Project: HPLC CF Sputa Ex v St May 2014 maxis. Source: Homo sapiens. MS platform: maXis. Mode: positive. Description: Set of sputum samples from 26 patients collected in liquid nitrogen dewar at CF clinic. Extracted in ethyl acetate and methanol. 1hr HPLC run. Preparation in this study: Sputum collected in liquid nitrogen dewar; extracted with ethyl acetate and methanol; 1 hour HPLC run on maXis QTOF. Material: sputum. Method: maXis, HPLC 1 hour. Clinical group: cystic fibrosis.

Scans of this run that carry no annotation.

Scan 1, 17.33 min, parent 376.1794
120.0814 (26), 129.0768 (20), 129.1018 (56), 132.1028 (22), 141.1017 (29), 147.1114 (30), 157.0603 (22), 167.0890 (24), 181.0627 (37), 182.0824 (25), 185.0562 (39), 197.1296 (25), 200.0746 (21), 200.1435 (24), 203.0652 (22), 217.0823 (100), 229.1582 (34), 240.1363 (38), 243.1339 (32), 245.0780 (22), 260.1977 (28), 281.1187 (27)

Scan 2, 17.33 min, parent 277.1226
113.0031 (31), 120.0825 (77), 121.9981 (28), 130.0612 (31), 132.0783 (100), 132.0938 (28), 134.0793 (32), 136.0824 (38), 137.9938 (28), 142.0681 (65), 144.0845 (40), 152.0213 (28), 153.0355 (38), 155.1211 (41), 159.0923 (55), 160.0945 (33), 163.9125 (29), 169.0719 (27), 198.9289 (55), 216.9393 (58), 234.9548 (39), 249.0419 (36)

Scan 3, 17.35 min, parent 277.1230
108.9106 (44), 115.0527 (45), 120.0815 (98), 129.1020 (60), 130.1213 (58), 131.0483 (100), 132.0798 (57), 134.9426 (62), 142.0685 (65), 144.0809 (65), 159.0945 (72), 167.0177 (46), 170.0555 (48), 182.0641 (71), 189.0027 (49), 198.9309 (56), 199.9251 (51), 218.9349 (73), 234.0983 (45), 234.9477 (56), 235.9597 (45), 252.0983 (46)

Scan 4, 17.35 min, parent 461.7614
120.0773 (21), 129.1003 (35), 136.0756 (100), 165.0566 (66), 169.1017 (22), 182.0819 (82), 183.1150 (33), 187.1112 (27), 187.1436 (28), 201.0882 (28), 201.1250 (77), 217.0818 (23), 219.1337 (23), 229.1198 (45), 229.1541 (67), 243.1326 (27), 245.0744 (51), 295.1639 (28), 314.6753 (69), 357.2189 (41), 357.2466 (23), 371.2171 (23)

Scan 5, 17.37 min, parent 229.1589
73.0887 (46), 120.9477 (46), 121.9938 (55), 122.9560 (52), 124.0271 (52), 126.0527 (45), 129.0981 (43), 130.9300 (49), 131.0643 (46), 138.0245 (55), 138.9643 (100), 140.0055 (46), 141.0615 (54), 155.0150 (54), 156.9750 (66), 169.9367 (51), 172.9281 (49), 174.9856 (49), 182.9048 (51), 186.0294 (55), 193.0259 (45), 215.0470 (46)

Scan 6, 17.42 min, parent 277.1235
120.0534 (15), 120.0820 (100), 129.1026 (25), 130.0651 (34), 131.0778 (16), 144.0821 (24), 152.0899 (15), 155.0121 (19), 170.0558 (16), 172.0784 (22), 174.9130 (15), 175.0851 (20), 176.9908 (14), 182.0592 (20), 183.0806 (16), 184.9082 (14), 189.0381 (15), 194.9950 (15), 198.9334 (32), 216.9422 (25), 234.9511 (46), 260.9030 (18)

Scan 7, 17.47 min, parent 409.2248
120.0810 (15), 129.1027 (39), 132.0792 (13), 132.1033 (19), 143.1182 (16), 159.0903 (17), 166.0909 (12), 173.1306 (21), 186.1256 (47), 188.0714 (100), 195.0751 (17), 197.1292 (19), 206.1026 (14), 212.1386 (12), 215.1372 (16), 226.1212 (15), 231.1010 (30), 241.0811 (16), 277.1143 (13), 281.0962 (13), 315.1653 (21), 355.1658 (12)

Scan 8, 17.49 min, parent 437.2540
120.0813 (57), 129.1015 (72), 130.0475 (29), 132.1049 (44), 136.0740 (100), 143.1141 (29), 166.0849 (47), 170.0619 (28), 185.1661 (33), 188.0697 (71), 189.0723 (37), 208.1115 (27), 210.0898 (33), 214.1023 (31), 215.1381 (74), 216.1056 (35), 216.1398 (34), 223.1166 (29), 235.1229 (36), 240.1330 (32), 244.1336 (43), 249.1584 (45)

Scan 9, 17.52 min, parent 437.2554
120.0796 (29), 127.0888 (22), 129.1035 (34), 130.0716 (24), 136.0758 (33), 146.0585 (44), 148.0538 (22), 155.0860 (23), 157.0603 (24), 158.0811 (25), 159.0898 (29), 166.0899 (45), 186.1252 (23), 188.0719 (100), 189.0687 (24), 195.0783 (26), 197.1297 (33), 199.1030 (32), 205.1005 (42), 226.1215 (22), 259.1371 (30), 284.1399 (22)

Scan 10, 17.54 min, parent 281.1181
120.0808 (100), 121.0841 (11), 130.0642 (15), 131.0516 (6), 131.0706 (5), 144.0827 (10), 146.0590 (4), 154.0637 (8), 157.0633 (4), 158.0634 (3), 166.0221 (4), 166.0860 (10), 167.9209 (3), 170.0067 (4), 172.0758 (12), 173.0798 (3), 175.0890 (3), 182.0612 (10), 189.9908 (3), 190.0861 (5), 200.0733 (9), 201.0733 (4)

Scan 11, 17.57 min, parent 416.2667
129.1032 (23), 155.0826 (18), 156.0777 (55), 186.0870 (13), 200.1399 (19), 215.1410 (10), 229.1577 (11), 256.1284 (15), 270.1970 (22), 284.1244 (23), 284.1730 (21), 285.1263 (9), 285.1647 (9), 290.1646 (14), 355.2098 (23), 355.2830 (19), 376.2087 (56), 376.7083 (23), 382.2923 (9), 383.2777 (100), 384.2802 (23), 397.2083 (17)

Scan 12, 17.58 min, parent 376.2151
120.0804 (88), 129.1006 (88), 129.1328 (73), 136.0768 (79), 156.0769 (93), 157.1345 (73), 166.0583 (55), 188.0759 (100), 199.1811 (60), 201.1262 (97), 209.1356 (57), 217.0856 (85), 227.0785 (58), 229.1218 (60), 230.1210 (59), 235.1360 (56), 252.1543 (64), 274.1349 (75), 278.1223 (65), 309.1360 (62), 319.1374 (60), 361.1921 (58)

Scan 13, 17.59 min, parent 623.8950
105.0260 (11), 129.1018 (19), 156.0769 (100), 157.0810 (12), 173.1314 (9), 188.0727 (18), 200.1409 (22), 202.1245 (8), 205.0953 (8), 213.0844 (8), 215.1426 (15), 219.0822 (8), 229.1159 (8), 241.0847 (8), 245.0761 (8), 280.1317 (9), 284.1716 (26), 331.1747 (8), 355.2048 (15), 414.2334 (8), 468.3633 (8), 623.8950 (14)

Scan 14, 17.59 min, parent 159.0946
65.0892 (42), 98.9858 (5), 115.0521 (32), 116.0509 (35), 116.9260 (35), 117.0558 (58), 122.9445 (30), 128.0475 (41), 130.0641 (100), 131.0632 (39), 131.0849 (29), 140.0433 (38), 141.0522 (29), 142.0671 (48), 143.0762 (33), 145.9445 (38), 156.0936 (35)

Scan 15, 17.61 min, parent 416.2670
129.1053 (27), 155.0824 (13), 156.0782 (60), 186.0858 (8), 200.1403 (19), 215.1401 (14), 229.1534 (13), 270.1953 (11), 284.1255 (26), 284.1723 (18), 290.1672 (8), 297.2116 (8), 300.1581 (10), 313.2220 (8), 355.2085 (32), 355.2812 (32), 376.2092 (54), 376.7110 (25), 382.2961 (7), 383.2774 (100), 384.2812 (23), 397.2100 (9)

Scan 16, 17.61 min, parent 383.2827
126.0556 (41), 129.1017 (50), 136.0762 (93), 143.1201 (58), 155.0854 (46), 157.1100 (84), 158.0965 (53), 167.0938 (66), 196.0642 (41), 201.1234 (53), 208.1481 (61), 209.1039 (41), 215.1407 (45), 223.1532 (45), 225.1725 (61), 231.1244 (44), 253.1658 (64), 263.1096 (40), 268.1741 (56), 270.1931 (43), 287.2237 (100), 370.2990 (64)

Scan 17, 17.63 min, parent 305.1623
114.0860 (27), 120.0817 (100), 129.1028 (88), 132.1023 (40), 136.0773 (32), 141.1184 (26), 143.1167 (41), 152.1441 (33), 159.0941 (42), 166.0882 (26), 167.0859 (38), 176.7829 (29), 185.1331 (30), 195.0778 (41), 195.0885 (28), 195.1179 (33), 197.1664 (27), 230.9272 (26), 240.0965 (26), 240.1396 (26), 255.1005 (27), 305.1633 (49)

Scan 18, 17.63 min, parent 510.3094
120.0805 (31), 136.0753 (77), 166.0851 (29), 207.1133 (30), 215.1408 (69), 226.1638 (37), 229.1168 (45), 231.0600 (38), 240.1273 (29), 245.0787 (44), 251.1488 (81), 260.1553 (35), 261.1156 (35), 262.1469 (31), 281.1431 (48), 293.1024 (32), 295.1714 (33), 312.1935 (39), 348.2098 (39), 394.1228 (41), 424.2082 (32), 510.3064 (100)

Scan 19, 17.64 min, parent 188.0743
51.9161 (17), 62.0846 (15), 65.9907 (13), 97.9361 (18), 114.0435 (12), 115.0524 (33), 116.0602 (16), 117.0585 (26), 117.0852 (10), 118.0649 (31), 118.9205 (15), 119.0676 (11), 128.9491 (15), 132.9239 (17), 133.0753 (12), 140.0456 (10), 142.0656 (82), 143.0720 (100), 144.0798 (21), 146.0652 (14), 146.9070 (14), 162.0495 (10)

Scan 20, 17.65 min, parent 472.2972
129.1067 (48), 132.0830 (58), 132.1007 (43), 157.1360 (56), 159.0950 (37), 170.0587 (40), 188.0700 (39), 191.0284 (37), 197.1270 (36), 201.1243 (83), 202.1282 (52), 216.1026 (45), 226.1229 (39), 229.1188 (53), 229.1571 (100), 231.1003 (43), 240.1333 (56), 243.1293 (45), 244.0914 (38), 244.1677 (46), 260.1986 (45), 357.2190 (36)

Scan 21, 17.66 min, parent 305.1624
112.0309 (22), 120.0813 (100), 121.0830 (34), 131.0667 (23), 138.0864 (23), 139.9926 (22), 149.0695 (39), 151.0204 (34), 152.9981 (35), 156.1148 (23), 156.9942 (23), 171.0585 (25), 183.1212 (23), 194.0302 (23), 195.0520 (22), 197.0805 (24), 198.9244 (22), 209.0967 (26), 229.1568 (22), 234.1472 (23), 265.0566 (22), 305.1617 (36)

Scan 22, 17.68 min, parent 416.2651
129.1031 (20), 147.1062 (20), 156.0747 (77), 199.1804 (64), 200.1379 (37), 200.1857 (19), 214.1554 (20), 221.1270 (28), 227.1735 (30), 229.1564 (81), 266.1158 (25), 270.1941 (24), 284.1244 (35), 284.1738 (29), 285.1593 (19), 307.6791 (82), 308.1800 (34), 351.2018 (21), 355.2071 (25), 355.2857 (33), 376.2103 (43), 383.2743 (100)

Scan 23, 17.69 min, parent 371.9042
120.0791 (8), 129.1032 (20), 130.0657 (7), 136.0758 (23), 141.1009 (16), 143.1182 (100), 144.1201 (12), 155.0845 (11), 157.1348 (14), 169.0979 (23), 171.1134 (19), 185.1282 (7), 207.1143 (11), 215.1367 (18), 233.1277 (41), 234.1306 (8), 251.1488 (9), 261.1206 (17), 262.1287 (7), 292.1654 (7), 306.7137 (9), 332.1568 (6)

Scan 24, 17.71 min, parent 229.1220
47.9431 (48), 120.9555 (93), 130.0599 (55), 131.9512 (55), 134.9349 (45), 138.9670 (78), 140.0007 (48), 141.0094 (50), 150.0979 (70), 154.0481 (56), 155.0156 (59), 155.1186 (54), 156.9678 (100), 157.9760 (60), 160.9223 (47), 166.9627 (50), 168.9165 (51), 174.9813 (70), 178.0590 (50), 183.0310 (46), 183.1118 (51), 184.9703 (50)

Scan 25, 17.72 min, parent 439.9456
129.1039 (46), 155.0832 (35), 166.0865 (49), 187.1090 (25), 201.1246 (27), 209.1051 (26), 215.1424 (44), 227.1137 (67), 229.1187 (37), 243.1714 (23), 270.1701 (24), 284.1258 (30), 325.1881 (28), 355.2004 (25), 371.1951 (24), 383.2752 (100), 384.2789 (30), 411.7277 (33), 412.2322 (23), 412.7316 (24), 421.2079 (23), 426.2508 (25)

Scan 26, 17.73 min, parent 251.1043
60.0197 (36), 69.9010 (36), 120.0863 (42), 121.0315 (58), 121.9915 (38), 122.9972 (40), 129.1003 (40), 130.1121 (42), 138.1225 (37), 145.0593 (37), 150.0517 (37), 169.1289 (38), 171.0764 (42), 183.1172 (40), 183.9098 (37), 194.9037 (46), 198.9152 (37), 198.9346 (53), 200.9326 (60), 216.9353 (74), 234.9488 (100), 236.9544 (40)

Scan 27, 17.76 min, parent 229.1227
108.1484 (52), 116.9357 (54), 116.9970 (48), 120.0787 (48), 120.8611 (44), 120.9551 (100), 127.0975 (43), 142.0174 (44), 145.0763 (59), 147.0733 (69), 155.9496 (58), 164.0274 (52), 164.9761 (53), 166.0787 (53), 166.9615 (58), 172.9727 (72), 174.9422 (46), 174.9859 (62), 181.0676 (43), 196.9131 (48), 199.0618 (47), 222.0252 (52)

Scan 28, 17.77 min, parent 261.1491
65.9245 (15), 82.0499 (13), 110.0258 (16), 114.1030 (13), 120.0819 (100), 121.0818 (29), 132.1068 (14), 133.0180 (16), 142.0521 (23), 152.1049 (13), 161.9635 (13), 162.9570 (14), 169.9861 (14), 183.1283 (14), 199.9273 (16), 200.9301 (18), 212.0572 (13), 212.9210 (13), 216.9360 (26), 235.9458 (14), 236.1322 (15), 253.0244 (16)

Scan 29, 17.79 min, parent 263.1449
45.9622 (27), 111.0439 (24), 120.0822 (100), 122.9710 (24), 126.9810 (29), 128.0588 (26), 130.0692 (24), 132.1091 (36), 141.0310 (24), 141.1023 (25), 142.0480 (27), 149.9886 (26), 151.0229 (37), 155.1189 (27), 169.0670 (24), 176.0697 (24), 182.9119 (33), 204.0442 (37), 208.0400 (25), 211.1143 (24), 217.9474 (26), 218.9379 (25)

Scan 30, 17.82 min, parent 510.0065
120.0808 (100), 129.0995 (53), 132.1068 (60), 136.0786 (66), 150.0544 (57), 175.0922 (73), 185.1303 (56), 215.1344 (69), 227.0666 (61), 229.1194 (65), 267.1408 (56), 272.1599 (59), 277.1134 (63), 279.1432 (95), 281.1422 (67), 285.0976 (63), 339.2015 (76), 378.1734 (54), 423.2308 (58), 468.2333 (59), 506.2505 (54), 508.2200 (54)

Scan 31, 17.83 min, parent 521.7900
120.0675 (28), 136.0762 (100), 147.0461 (24), 201.1247 (23), 215.1391 (21), 219.1333 (58), 227.1031 (28), 229.1201 (41), 229.1558 (23), 230.0721 (36), 233.1276 (23), 267.1372 (24), 272.1248 (24), 279.1371 (27), 317.1905 (38), 331.1891 (54), 331.6920 (29), 359.1265 (22), 398.7238 (35), 399.2277 (43), 412.7210 (21), 413.2252 (23)

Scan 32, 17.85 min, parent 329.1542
120.0114 (7), 120.0810 (52), 121.0852 (11), 136.0779 (17), 165.0564 (10), 169.1293 (13), 173.1293 (26), 179.0858 (8), 182.0774 (17), 183.1506 (37), 197.1303 (16), 201.1259 (9), 201.1298 (13), 215.1395 (100), 216.1400 (27), 226.1444 (12), 229.1594 (27), 230.1615 (13), 267.1765 (9), 270.1891 (8), 289.1573 (8), 325.1613 (9)

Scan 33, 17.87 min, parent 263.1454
74.0815 (10), 118.8821 (11), 120.0813 (100), 124.0109 (13), 127.0204 (12), 130.0670 (13), 138.9656 (10), 140.1044 (11), 141.1065 (15), 146.0574 (11), 165.9864 (13), 173.1270 (11), 178.1150 (11), 181.0006 (11), 188.0528 (11), 196.8991 (11), 199.0814 (11), 204.1123 (11), 216.9421 (15), 227.9333 (12), 231.0570 (11), 236.9731 (11)

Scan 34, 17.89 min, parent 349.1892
120.0776 (60), 121.0819 (29), 126.0974 (31), 129.1042 (38), 132.0829 (37), 137.0824 (43), 156.1002 (100), 157.1326 (40), 167.0949 (29), 172.1107 (44), 176.0406 (30), 177.0816 (28), 186.0919 (46), 188.1073 (31), 201.1258 (43), 211.1402 (33), 213.0515 (31), 232.1373 (37), 233.1320 (33), 244.1556 (26), 263.0823 (36), 273.0800 (27)

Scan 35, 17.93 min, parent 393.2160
116.0739 (35), 120.0813 (40), 127.0886 (33), 129.1033 (65), 136.0770 (57), 143.1187 (32), 155.0819 (32), 166.0671 (33), 169.1006 (36), 173.1271 (35), 175.0935 (35), 181.1008 (33), 182.0826 (74), 188.0747 (32), 197.1344 (33), 201.1239 (100), 226.1205 (56), 231.1133 (58), 279.1403 (46), 369.2248 (33), 373.1860 (33), 388.6901 (34)

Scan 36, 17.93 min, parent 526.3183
120.0813 (7), 136.0802 (13), 156.0813 (6), 166.0578 (9), 166.0891 (12), 169.0995 (9), 173.1260 (6), 187.1085 (100), 187.1487 (8), 188.1127 (12), 215.1407 (8), 219.1322 (10), 229.1123 (9), 277.1193 (6), 280.1295 (7), 283.1064 (7), 300.1566 (8), 301.1141 (29), 342.1284 (9), 400.1856 (12), 429.3045 (7), 524.2175 (7)

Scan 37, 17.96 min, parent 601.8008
120.0831 (17), 136.0704 (14), 159.0907 (12), 186.0904 (13), 187.1071 (15), 203.1039 (100), 215.1345 (17), 225.1234 (12), 227.0665 (11), 229.1196 (24), 229.1546 (17), 243.1086 (14), 244.0938 (11), 246.1432 (17), 276.1354 (12), 286.1479 (12), 339.1587 (12), 340.1455 (11), 350.1716 (15), 358.1670 (14), 369.1870 (13), 443.2530 (15)

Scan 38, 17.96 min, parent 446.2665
129.1032 (48), 132.1052 (46), 159.0890 (36), 171.0715 (36), 173.1304 (81), 188.1014 (52), 198.0851 (43), 201.1247 (68), 216.1009 (62), 217.0835 (56), 228.1388 (39), 229.1189 (82), 229.1548 (67), 231.1715 (54), 232.1711 (46), 233.1552 (44), 246.1387 (45), 287.1682 (44), 297.1565 (100), 315.1635 (59), 316.1502 (66), 428.2560 (59)

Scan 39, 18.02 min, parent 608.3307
130.0505 (20), 136.0745 (26), 147.0770 (45), 159.0907 (22), 173.1296 (34), 187.1059 (6), 199.1845 (9), 201.1235 (14), 216.1004 (9), 217.0828 (34), 218.0884 (9), 229.1526 (7), 234.1091 (100), 254.1112 (7), 272.1232 (8), 313.1242 (7), 315.1844 (22), 387.2075 (12), 400.2174 (10), 405.1723 (6), 430.2280 (11), 468.2440 (8)

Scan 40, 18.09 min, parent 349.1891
120.0801 (22), 125.0835 (11), 129.1012 (16), 130.0692 (11), 136.0750 (14), 139.0825 (15), 142.0883 (13), 144.0818 (18), 156.0687 (20), 159.0764 (15), 167.0666 (10), 187.0774 (10), 187.1082 (22), 191.0806 (13), 194.1160 (11), 201.1195 (11), 202.1314 (15), 211.1202 (18), 235.1109 (15), 249.1583 (16), 277.0769 (11), 349.1846 (100)

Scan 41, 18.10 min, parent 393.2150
120.0804 (100), 127.0859 (54), 129.1048 (75), 130.0742 (36), 136.0766 (46), 141.1490 (29), 149.0228 (51), 150.0607 (53), 155.0833 (41), 159.0779 (29), 170.1183 (35), 173.0965 (49), 173.1298 (42), 175.0873 (65), 197.1047 (29), 204.0858 (34), 207.1060 (30), 226.1165 (37), 245.0854 (53), 280.1428 (30), 301.1245 (38), 322.0746 (33)

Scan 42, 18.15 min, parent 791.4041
145.0958 (19), 173.0952 (43), 185.0917 (17), 189.0894 (21), 190.0553 (13), 233.0974 (16), 241.1617 (15), 244.1286 (17), 251.1054 (31), 268.1318 (21), 269.1239 (13), 286.1758 (84), 287.1372 (12), 312.1950 (14), 357.2181 (34), 358.2203 (14), 399.1726 (17), 417.1772 (13), 435.1920 (100), 436.1949 (28), 437.1920 (17), 506.2244 (21)

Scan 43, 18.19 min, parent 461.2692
120.0826 (38), 169.1341 (45), 171.1120 (21), 187.1050 (30), 200.1384 (45), 201.1246 (35), 203.1048 (31), 211.1115 (27), 215.1388 (62), 217.0848 (28), 227.1016 (24), 228.1368 (100), 229.1156 (31), 230.1196 (22), 231.1033 (27), 237.1248 (28), 240.1003 (24), 243.1361 (27), 263.1410 (34), 332.6979 (24), 333.2043 (33), 334.0601 (24)

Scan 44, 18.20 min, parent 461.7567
120.0795 (42), 132.1017 (29), 155.0821 (21), 156.0764 (34), 166.0887 (29), 169.1354 (48), 174.0922 (21), 187.1086 (22), 187.1467 (29), 201.1222 (35), 202.0856 (21), 203.1080 (21), 215.1070 (23), 215.1399 (33), 228.1351 (75), 229.1192 (24), 231.1111 (100), 265.1569 (29), 272.1599 (27), 332.6991 (71), 333.1993 (24), 459.2403 (21)

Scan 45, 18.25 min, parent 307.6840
120.0779 (94), 129.1012 (63), 130.0499 (75), 134.0471 (73), 139.0518 (56), 143.0784 (54), 143.9764 (64), 173.0849 (100), 177.0331 (54), 186.0591 (55), 202.0661 (73), 204.9367 (70), 209.1051 (61), 210.1386 (60), 225.0950 (84), 226.1533 (80), 236.0676 (56), 246.1135 (61), 253.0909 (77), 260.0992 (84), 282.0668 (56), 291.1284 (55)

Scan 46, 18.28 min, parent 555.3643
120.0823 (34), 129.1031 (67), 136.0769 (31), 147.1138 (56), 155.0832 (24), 183.1496 (25), 187.1115 (28), 199.1829 (100), 218.1492 (31), 219.1611 (30), 227.1736 (44), 229.1126 (25), 243.1345 (34), 272.1253 (34), 281.1519 (28), 282.1440 (26), 284.1262 (59), 310.1804 (32), 358.2022 (28), 388.7210 (34), 397.2060 (26), 410.1685 (25)

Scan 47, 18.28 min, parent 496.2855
120.0816 (40), 129.1025 (56), 132.1018 (43), 136.0754 (31), 157.1017 (100), 157.1325 (37), 171.1183 (31), 173.1269 (31), 182.0851 (43), 187.1457 (36), 189.1614 (33), 201.1257 (34), 202.0922 (33), 215.1386 (34), 230.0740 (30), 233.1520 (56), 242.1444 (32), 243.1317 (32), 263.1411 (42), 272.1238 (49), 329.1966 (36), 383.1624 (31)

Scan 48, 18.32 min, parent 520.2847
129.1026 (27), 141.1050 (13), 143.1181 (40), 157.1353 (12), 159.0943 (27), 171.1162 (22), 183.1484 (18), 197.1290 (15), 200.1438 (12), 202.0824 (13), 209.1013 (11), 213.0921 (13), 215.1387 (22), 226.1620 (11), 231.1306 (13), 232.1310 (12), 269.1573 (11), 270.1920 (12), 272.1766 (11), 279.1356 (100), 280.1374 (15), 383.2714 (15)

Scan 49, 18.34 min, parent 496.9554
129.1042 (40), 157.0985 (45), 157.1341 (42), 173.1333 (57), 183.1152 (36), 188.1046 (38), 200.1068 (38), 215.1362 (68), 216.0971 (46), 228.1338 (100), 229.1217 (39), 242.1496 (41), 249.1194 (63), 267.1338 (79), 268.1361 (44), 272.1285 (40), 329.1795 (81), 363.1657 (52), 384.2235 (46), 476.2536 (75), 494.1849 (44), 494.2632 (38)

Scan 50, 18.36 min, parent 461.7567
120.0838 (43), 156.0772 (35), 169.0991 (28), 169.1360 (27), 173.1266 (31), 185.1634 (28), 187.1477 (31), 187.1758 (31), 199.0697 (37), 201.1247 (86), 215.1412 (65), 216.0960 (46), 217.0818 (29), 229.1208 (100), 231.1147 (50), 233.1495 (80), 241.1667 (32), 243.1372 (55), 258.1515 (33), 330.1647 (33), 332.6970 (28), 352.1351 (28)

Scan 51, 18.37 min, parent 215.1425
109.9362 (85), 122.9533 (100), 122.9776 (75), 123.0117 (82), 124.9613 (73), 132.0337 (90), 138.9644 (73), 139.0779 (85), 139.9022 (78), 144.0820 (87), 145.0811 (93), 158.9698 (73), 166.0172 (85), 168.9249 (83), 172.9701 (75), 174.9948 (77), 178.9227 (77), 179.0212 (82), 180.9151 (80), 184.1009 (80), 187.9410 (77), 208.9329 (80)

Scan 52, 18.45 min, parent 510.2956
120.0819 (48), 129.1021 (70), 132.1033 (48), 173.1239 (46), 182.0860 (46), 187.1432 (67), 201.1212 (47), 215.1403 (88), 223.1009 (57), 229.1220 (58), 229.1606 (90), 244.0976 (72), 247.1314 (45), 251.1051 (45), 263.1393 (100), 264.1363 (50), 265.1171 (60), 265.1548 (76), 265.1885 (55), 279.1410 (65), 281.1502 (71), 489.2048 (49)

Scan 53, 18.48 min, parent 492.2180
130.0662 (12), 136.0753 (15), 188.0714 (19), 201.1261 (17), 205.0972 (15), 215.1402 (25), 219.1288 (11), 229.1199 (13), 229.1561 (12), 230.0769 (19), 243.1363 (31), 247.1263 (15), 261.1533 (20), 263.1404 (100), 272.1602 (12), 326.1665 (15), 327.1410 (14), 328.2026 (11), 342.2023 (11), 359.1586 (11), 383.2714 (18), 384.2756 (13)

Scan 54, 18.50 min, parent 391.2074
120.0804 (24), 127.0882 (100), 129.1041 (11), 132.1044 (15), 136.0781 (20), 143.1172 (26), 144.1238 (7), 150.0657 (9), 157.0665 (9), 173.0642 (7), 175.0918 (65), 176.0915 (8), 181.0983 (7), 189.1254 (14), 197.1298 (8), 198.0763 (9), 198.1325 (7), 199.0538 (16), 219.1207 (8), 231.0449 (7), 244.1349 (11), 266.1080 (8)

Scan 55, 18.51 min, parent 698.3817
127.0879 (45), 155.0818 (75), 156.0835 (11), 166.0889 (15), 169.1325 (36), 195.1175 (10), 197.1277 (17), 215.1397 (12), 217.0881 (12), 224.1398 (14), 229.1542 (12), 243.1376 (10), 252.1351 (100), 253.1391 (28), 266.1870 (14), 323.2077 (46), 351.2050 (24), 393.2200 (10), 413.1961 (11), 438.2358 (11), 468.2519 (12), 544.3007 (13)

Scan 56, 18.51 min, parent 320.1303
118.0652 (34), 119.0717 (20), 120.0798 (60), 128.0497 (19), 129.1027 (35), 130.0667 (29), 132.0809 (39), 140.0264 (19), 146.0617 (84), 147.0626 (21), 154.0385 (20), 157.0789 (19), 158.0842 (26), 159.0887 (24), 170.0579 (23), 188.0693 (100), 189.0742 (22), 195.0826 (19), 197.0708 (23), 209.0565 (26), 209.1111 (19), 221.0657 (43)

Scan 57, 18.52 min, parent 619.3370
129.1007 (56), 132.0997 (25), 136.0762 (40), 169.1523 (24), 171.1141 (41), 173.1285 (45), 201.0930 (24), 201.1246 (79), 215.1379 (25), 216.0982 (23), 225.1223 (23), 229.1199 (28), 231.0994 (61), 243.1323 (40), 249.1173 (29), 258.1466 (100), 263.1405 (29), 272.1636 (22), 286.1440 (36), 312.1630 (27), 318.1496 (21), 343.2455 (26)

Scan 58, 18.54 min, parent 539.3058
132.1017 (100), 197.1313 (28), 201.1231 (26), 215.1387 (45), 216.0995 (52), 229.1200 (34), 229.1566 (30), 243.1339 (34), 245.1889 (79), 263.1347 (32), 277.1254 (26), 295.1655 (27), 306.6792 (42), 328.1939 (33), 333.6839 (28), 334.1832 (40), 342.1983 (37), 362.2118 (26), 366.1761 (28), 458.2461 (29), 467.7463 (42), 498.4953 (49)

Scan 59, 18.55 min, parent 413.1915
120.0804 (16), 129.1038 (32), 132.1056 (21), 136.0765 (25), 143.1203 (16), 155.0806 (15), 172.0637 (18), 173.1316 (17), 181.0636 (33), 187.1436 (17), 188.0718 (17), 197.1308 (15), 199.0737 (32), 201.1247 (19), 217.0821 (50), 229.1553 (100), 230.1611 (34), 245.0775 (18), 254.1198 (22), 291.1355 (20), 322.1210 (16), 386.1615 (16)

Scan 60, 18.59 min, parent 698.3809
120.0793 (27), 127.0861 (26), 155.0830 (70), 156.0819 (17), 167.0872 (18), 169.1308 (18), 187.1474 (19), 197.1294 (16), 215.1402 (19), 224.1402 (19), 226.1227 (29), 244.1061 (18), 244.1376 (16), 252.1354 (100), 266.1846 (17), 284.1658 (17), 294.1869 (19), 323.2075 (44), 324.2046 (24), 341.1480 (19), 351.2050 (21), 358.1682 (28)

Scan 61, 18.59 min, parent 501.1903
120.0791 (20), 131.0831 (22), 132.1025 (17), 159.0767 (32), 159.0948 (19), 166.0921 (16), 197.1301 (16), 201.1249 (22), 215.1363 (42), 235.1034 (20), 243.1344 (100), 244.1374 (15), 259.0989 (18), 261.1436 (46), 263.1365 (19), 303.1531 (15), 357.2292 (15), 369.1454 (16), 372.1787 (33), 386.2155 (15), 422.2675 (16), 501.1957 (18)

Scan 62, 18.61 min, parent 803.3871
155.0801 (47), 157.0945 (35), 185.0944 (54), 217.0825 (41), 224.0997 (28), 242.1133 (32), 245.0794 (39), 270.1755 (27), 280.1646 (63), 293.1272 (30), 299.1884 (33), 311.1394 (91), 327.2027 (49), 329.1447 (27), 353.1286 (28), 354.1724 (27), 371.1258 (43), 406.2118 (26), 415.2555 (100), 424.2167 (49), 425.2181 (26), 450.1600 (27)

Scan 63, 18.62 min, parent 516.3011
120.0805 (98), 121.0874 (43), 129.1024 (53), 136.0743 (44), 157.1354 (57), 159.0749 (57), 159.0930 (45), 173.1276 (53), 182.0790 (45), 185.0939 (49), 187.0733 (47), 188.0695 (100), 195.0848 (40), 199.1114 (48), 209.1056 (38), 215.1407 (48), 229.1156 (59), 229.1558 (56), 239.1518 (40), 279.1301 (53), 293.1574 (39), 345.1671 (45)
